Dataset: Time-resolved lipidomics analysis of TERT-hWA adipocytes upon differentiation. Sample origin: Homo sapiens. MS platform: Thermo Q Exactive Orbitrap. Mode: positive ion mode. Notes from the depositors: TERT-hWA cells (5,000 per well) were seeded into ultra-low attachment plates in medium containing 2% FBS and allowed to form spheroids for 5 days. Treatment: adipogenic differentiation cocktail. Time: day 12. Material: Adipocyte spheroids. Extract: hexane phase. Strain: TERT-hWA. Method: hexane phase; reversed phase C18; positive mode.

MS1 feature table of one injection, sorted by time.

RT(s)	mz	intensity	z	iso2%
59	350.2177	3.7e4	-	-
59	348.2022	2.5e4	-	-
62	266.2328	2.1e5	-	-
62	294.2641	1.7e5	-	-
62	331.0023	1.5e5	-	-
62	271.1886	1.2e5	-	-
62	290.2844	1.1e5	-	-
62	360.0879	9.4e4	-	-
62	256.1908	8.7e4	-	-
62	272.2586	8.1e4	-	-
62	311.1855	7.8e4	-	-
62	346.2227	7.7e4	-	-
62	286.2016	7.1e4	-	-
62	288.2536	6.3e4	-	-
62	284.2223	6.0e4	-	-
62	253.1436	5.9e4	-	-
62	250.2096	5.6e4	-	-
62	297.1696	4.7e4	-	-
62	360.2382	4.6e4	-	-
62	264.7795	3.8e4	-	-
62	295.1536	3.5e4	-	-
62	321.2424	3.5e4	-	-
62	364.3058	2.1e4	-	-
65	301.1647	8.5e4	-	-
65	308.7626	6.3e4	-	-
65	289.2740	5.0e4	-	-
65	326.7322	5.0e4	-	-
65	250.8040	4.9e4	-	-
65	398.7524	4.5e4	-	-
65	306.7657	3.8e4	-	-
65	424.6802	3.7e4	-	-
65	251.1643	3.2e4	-	-
65	444.6473	2.3e4	-	-
65	500.6089	2.3e4	-	-
68	324.7352	7.7e4	-	-
68	382.6939	6.2e4	-	-
68	384.6911	5.9e4	-	-
68	266.7765	4.4e4	-	-
68	283.1438	4.1e4	-	-
68	310.7596	3.9e4	-	-
68	291.8307	3.7e4	-	-
68	366.7215	3.7e4	-	-
68	440.6529	3.6e4	-	-
68	442.6502	3.6e4	-	-
68	368.7185	2.8e4	-	-
68	454.7143	2.6e4	-	-
68	289.8337	2.6e4	-	-
68	252.8011	2.6e4	-	-
68	484.6364	2.5e4	-	-
68	402.7643	2.4e4	-	-
68	514.6701	2.3e4	-	-
68	558.5673	2.1e4	-	-
68	438.6558	1.8e4	-	-
70	338.7966	6.1e4	-	-
70	322.7381	5.4e4	-	-
70	380.6970	4.1e4	-	-
70	326.2329	4.1e4	-	-
70	293.1740	3.6e4	-	-
70	368.8222	3.3e4	-	-
70	466.6670	2.8e4	-	-
70	426.7806	2.5e4	-	-
70	450.6944	1.9e4	-	-
70	410.7054	1.8e4	-	-
70	526.6230	1.8e4	-	-
70	338.2692	1.7e4	-	-
73	342.2277	2.2e5	-	-
73	369.1912	2.1e5	-	-
73	328.1334	1.8e5	-	-
73	351.2491	1.6e5	1	-
73	370.2592	1.4e5	-	-
73	269.1750	1.1e5	-	-
73	314.2328	1.1e5	-	-
73	376.2698	1.1e5	-	-
73	400.2698	8.5e4	2	-
73	307.2481	7.2e4	-	-
73	254.8239	5.0e4	-	-
73	279.1956	3.9e4	-	-
73	316.7768	3.8e4	-	-
73	408.7081	3.3e4	-	-
73	406.7112	2.7e4	-	-
73	732.5481	2.6e4	-	-
73	251.8794	1.7e4	-	-
76	316.2485	9.2e4	-	-
76	280.8380	9.2e4	-	-
76	324.2749	7.3e4	-	-
76	456.7114	3.5e4	-	-
76	258.8181	3.4e4	-	-
76	271.1697	3.4e4	-	-
76	257.0999	3.0e4	-	-
76	350.7495	2.7e4	-	-
76	458.7085	2.6e4	-	-
76	540.5976	1.6e4	-	-
76	370.7417	1.6e4	-	-
78	300.2172	2.2e5	1	-
78	283.1907	1.3e5	-	-
78	328.2485	1.3e5	-	-
78	306.2642	9.4e4	-	-
78	251.1282	8.4e4	-	-
78	402.2857	5.8e4	-	-
78	279.1019	5.4e4	-	-
78	296.1859	5.2e4	-	-
78	396.7556	3.7e4	-	-
78	312.7826	3.4e4	-	-
78	358.2596	2.0e4	-	-
78	468.6639	1.9e4	-	-
78	374.2906	1.8e4	-	-
78	464.6699	1.6e4	-	-
81	356.2434	2.9e5	1	-
81	323.2220	2.5e5	-	-
81	368.2799	1.9e5	1	-
81	253.1800	1.2e5	-	-
81	316.2122	1.2e5	-	-
81	299.1757	6.1e4	-	-
81	267.1596	4.9e4	-	-
81	368.2436	4.5e4	-	-
81	414.2856	4.4e4	-	-
81	373.1398	4.3e4	-	-
81	265.1803	4.0e4	-	-
81	267.9178	3.2e4	-	-
81	372.7384	2.6e4	-	-
81	790.5888	2.2e4	-	-
81	348.1404	2.0e4	-	-
81	420.2602	1.8e4	-	-
84	325.1624	4.3e5	-	-
84	370.2018	1.4e5	1	-
84	334.2227	1.1e5	-	-
84	340.7936	6.5e4	-	-
84	290.7936	4.2e4	-	-
84	348.7524	2.9e4	-	-
84	292.1505	2.8e4	-	-
84	352.2851	2.7e4	-	-
84	615.4880	1.9e4	-	-
84	469.2966	1.9e4	-	-
84	346.2955	1.8e4	-	-
84	432.6945	1.8e4	-	-
84	306.2279	1.7e4	-	-
84	256.3002	1.3e4	-	-
87	325.1437	1.3e5	-	-
87	273.8614	5.3e4	-	-
87	302.1540	4.2e4	-	-
87	287.2006	3.3e4	-	-
87	390.2491	2.7e4	-	-
87	310.2380	2.5e4	-	-
87	430.6974	2.0e4	-	-
87	254.1965	1.8e4	-	-
89	384.2749	2.7e5	-	-
89	388.2123	2.2e5	-	-
89	266.2118	1.2e5	-	-
89	350.2692	1.2e5	-	-
89	364.2849	1.1e5	-	-
89	308.2223	1.0e5	-	-
89	360.1807	8.1e4	-	-
89	366.2644	5.1e4	-	-
89	284.8497	3.7e4	-	-
89	316.2849	3.6e4	-	-
89	293.2110	3.2e4	-	-
89	290.1348	2.8e4	-	-
89	360.2747	2.2e4	-	-
89	358.7809	1.9e4	-	-
89	281.8429	1.6e4	-	-
89	432.7252	1.5e4	-	-
89	454.3288	1.5e4	-	-
92	382.2592	2.9e5	-	-
92	339.2169	2.8e5	-	-
92	354.2278	1.6e5	-	-
92	337.2012	1.3e5	-	-
92	390.2045	1.2e5	-	-
92	325.2014	8.8e4	-	-
92	286.9490	2.5e4	-	-
92	378.9297	2.3e4	-	-
92	307.1904	1.8e4	-	-
95	265.2166	7.0e4	-	-
95	378.3216	6.2e4	-	-
95	293.1749	3.9e4	-	-
95	340.2848	3.8e4	-	-
95	286.2744	3.8e4	-	-
95	294.2431	2.4e4	-	-
95	258.2431	1.9e4	-	-
95	373.0699	1.9e4	-	-
97	351.0998	2.4e5	-	-
97	330.1703	2.3e5	-	-
97	344.1860	1.8e5	-	-
97	280.8905	3.1e4	-	-
97	292.7907	3.1e4	-	-
97	368.3166	2.7e4	-	-
97	573.4087	2.4e4	-	-
97	374.7660	2.4e4	-	-
97	270.8617	2.1e4	-	-
97	344.7928	1.8e4	-	-
97	352.8373	1.8e4	-	-
97	280.1911	1.6e4	-	-
97	453.3415	1.6e4	-	-
100	251.2007	9.3e4	-	-
100	372.2749	5.8e4	-	-
100	551.3963	5.0e4	2	-
100	338.2539	2.2e4	-	-
100	275.8585	2.1e4	-	-
100	416.3014	1.7e4	-	-
100	256.0931	1.6e4	-	-
103	529.3831	7.3e4	2	-
103	328.8203	2.1e4	-	-
103	350.2542	1.5e4	-	-
105	485.3568	1.9e5	2	-
105	507.3700	1.5e5	2	-
105	269.2112	9.6e4	-	-
105	289.2163	3.5e4	-	-
105	426.3071	3.2e4	-	-
105	952.6789	2.9e4	-	-
105	448.3199	2.8e4	-	-
105	371.3160	1.8e4	-	-
108	463.3435	2.6e5	2	-
108	368.2929	1.1e5	-	-
108	492.3174	1.0e5	-	-
108	441.2869	9.9e4	-	-
108	340.2612	7.4e4	-	-
108	908.6528	5.8e4	-	-
108	354.2646	3.9e4	-	-
108	268.8647	3.0e4	-	-
108	430.3172	2.4e4	-	-
108	382.8374	2.4e4	-	-
108	332.2587	2.1e4	-	-
108	282.1914	2.1e4	-	-
108	348.8777	1.9e4	-	-
108	537.1669	1.9e4	-	-
108	790.5528	1.6e4	-	-
111	304.2636	3.8e5	-	-
111	441.3304	2.9e5	2	-
111	317.1154	1.6e5	-	-
111	378.2491	1.2e5	-	-
111	864.6264	9.8e4	1	-
111	352.2486	9.1e4	-	-
111	265.1440	8.9e4	-	-
111	330.2195	8.8e4	-	-
111	310.2018	7.0e4	-	-
111	342.1681	6.0e4	-	-
111	481.3569	3.1e4	-	-
111	746.5268	3.0e4	-	-
111	356.9477	2.7e4	-	-
111	300.8224	2.7e4	-	-
111	257.2114	2.5e4	-	-
111	294.1702	2.4e4	-	-
111	326.8231	2.2e4	-	-
111	283.8401	2.1e4	-	-
111	440.3592	1.9e4	-	-
111	410.7827	1.7e4	-	-
111	292.2121	1.7e4	-	-
113	304.2487	3.9e5	-	-
113	419.3171	3.0e5	2	-
113	444.3093	2.4e5	-	-
113	820.6001	2.3e5	1	-
113	281.1733	7.7e4	-	-
113	276.2173	6.2e4	-	-
113	702.5004	5.1e4	-	-
113	324.2015	4.8e4	-	-
113	339.2533	3.7e4	-	-
113	321.2426	3.3e4	-	-
113	396.3327	3.2e4	-	-
113	352.7843	2.1e4	-	-
113	400.9119	1.8e4	-	-
116	776.5737	3.6e5	1	10
116	386.2906	1.4e5	1	-
116	273.1851	1.2e5	1	-
116	614.4482	1.0e5	1	-
116	318.2431	7.9e4	-	-
116	658.4746	7.8e4	1	-
116	336.1957	5.6e4	-	-
116	397.3039	5.3e4	2	-
116	299.3505	1.8e4	-	-
119	278.8935	9.4e4	-	-
119	338.3056	3.4e4	-	-
119	488.3590	3.3e4	-	-
119	432.2814	1.8e4	-	-
119	283.8901	1.5e4	-	-
121	526.3958	2.0e5	1	-
121	570.4221	1.7e5	1	-
121	275.2373	4.6e4	-	-
121	277.2162	4.2e4	-	-
121	444.3324	4.1e4	-	-
121	766.5314	4.1e4	-	-
121	400.3063	4.0e4	-	-
121	372.3109	2.9e4	-	-
121	672.5265	2.6e4	-	-
121	338.2689	1.8e4	-	-
121	394.8109	1.8e4	-	-
124	309.2832	2.1e4	-	-
124	428.3374	1.5e4	-	-
124	335.2212	1.4e4	-	-
127	482.3694	2.7e5	1	-
127	678.4791	1.4e5	1	-
127	322.2953	1.0e5	1	-
127	722.5053	7.8e4	1	-
127	291.1954	5.9e4	-	-
127	510.4005	2.0e4	-	-
129	438.3430	2.9e5	1	-
129	344.2353	2.9e5	-	-
129	299.1772	1.5e5	1	-
129	390.2852	1.1e5	-	-
129	434.1702	7.7e4	1	-
129	466.3744	5.4e4	-	-
129	362.2538	5.1e4	-	-
129	284.8377	3.6e4	-	-
129	367.2095	3.2e4	-	-
129	267.2320	2.3e4	-	-
129	283.2257	2.2e4	-	-
129	560.3803	1.8e4	-	-
129	412.3061	1.7e4	-	-
132	634.4529	2.9e5	1	-
132	394.3166	2.5e5	1	-
132	368.2797	1.7e5	-	-
132	374.2692	1.4e5	-	-
132	422.3479	1.3e5	1	-
132	340.2484	1.2e5	-	-
132	329.2111	1.2e5	-	-
132	261.2426	1.2e5	-	-
132	374.2899	7.4e4	-	-
132	278.2691	5.9e4	-	-
132	389.1121	5.4e4	-	-
132	267.1596	5.1e4	-	-
132	253.2161	4.1e4	-	-
132	293.1744	3.5e4	-	-
132	316.9390	2.9e4	-	-
132	516.3538	2.8e4	-	-
132	367.2480	2.4e4	-	-
132	542.4268	2.2e4	-	-
132	454.3283	1.7e4	-	-
132	585.4767	1.7e4	-	-
135	432.1963	7.1e4	-	-
135	376.2848	4.5e4	-	-
135	298.2743	2.5e4	-	-
135	324.2746	2.3e4	-	-
135	629.3701	2.2e4	-	-
135	283.1490	2.0e4	-	-
135	408.3324	2.0e4	-	-
135	462.1472	1.9e4	-	-
135	411.1724	1.8e4	-	-
135	350.2173	1.7e4	-	-
137	378.3215	1.8e5	1	-
137	325.2367	4.9e4	-	-
137	279.1954	4.8e4	-	-
137	498.4005	2.5e4	-	-
137	364.3054	2.2e4	-	-
137	434.8527	1.7e4	-	-
137	322.8114	1.7e4	-	-
140	403.2330	4.3e5	1	-
140	425.2149	2.1e5	-	-
140	350.2903	6.9e4	-	-
140	672.4895	4.3e4	-	-
140	454.3741	2.6e4	-	-
140	354.8217	2.5e4	-	-
140	473.3449	2.3e4	-	-
140	355.2455	2.2e4	-	-
140	343.3321	2.2e4	-	-
143	452.3949	3.1e5	1	-
143	530.4055	1.2e5	1	-
143	628.4634	7.2e4	-	-
143	429.3189	6.5e4	-	-
143	369.2640	5.1e4	-	-
143	318.2641	4.2e4	-	-
143	507.3302	3.6e4	-	-
143	336.8517	3.3e4	-	-
143	352.8246	3.0e4	-	-
143	404.8203	2.4e4	-	-
143	338.8490	2.3e4	-	-
143	287.2006	2.1e4	-	-
143	254.1964	2.0e4	-	-
143	350.3056	2.0e4	-	-
146	363.3106	3.0e5	1	-
146	332.2797	1.6e5	1	-
146	584.4375	1.2e5	-	-
146	287.2219	1.0e5	-	-
146	323.2216	7.4e4	-	-
146	378.2851	6.0e4	-	-
146	463.3033	4.9e4	-	-
146	407.3368	4.1e4	-	-
146	318.1662	3.1e4	-	-
146	293.2476	2.7e4	-	-
146	294.8783	2.7e4	-	-
146	346.0097	2.5e4	-	-
146	543.3412	2.3e4	-	-
146	375.0668	2.3e4	-	-
146	368.8099	1.8e4	-	-
146	456.7113	1.8e4	-	-
146	261.1098	1.7e4	-	-
148	305.2688	8.5e4	-	-
148	385.2926	4.5e4	-	-
148	441.3208	4.1e4	-	-
148	273.2246	2.5e4	-	-
148	310.8511	2.4e4	-	-
148	410.3480	2.3e4	-	-
148	310.2742	1.7e4	-	-
148	270.8616	1.6e4	-	-
148	304.1757	1.4e4	-	-
151	319.2845	3.0e5	1	-
151	368.2798	2.6e5	1	-
151	340.2485	2.4e5	1	-
151	540.4114	1.7e5	-	-
151	397.2949	1.5e5	-	-
151	419.2772	6.9e4	-	-
151	336.2906	6.6e4	-	-
151	305.2113	6.3e4	-	-
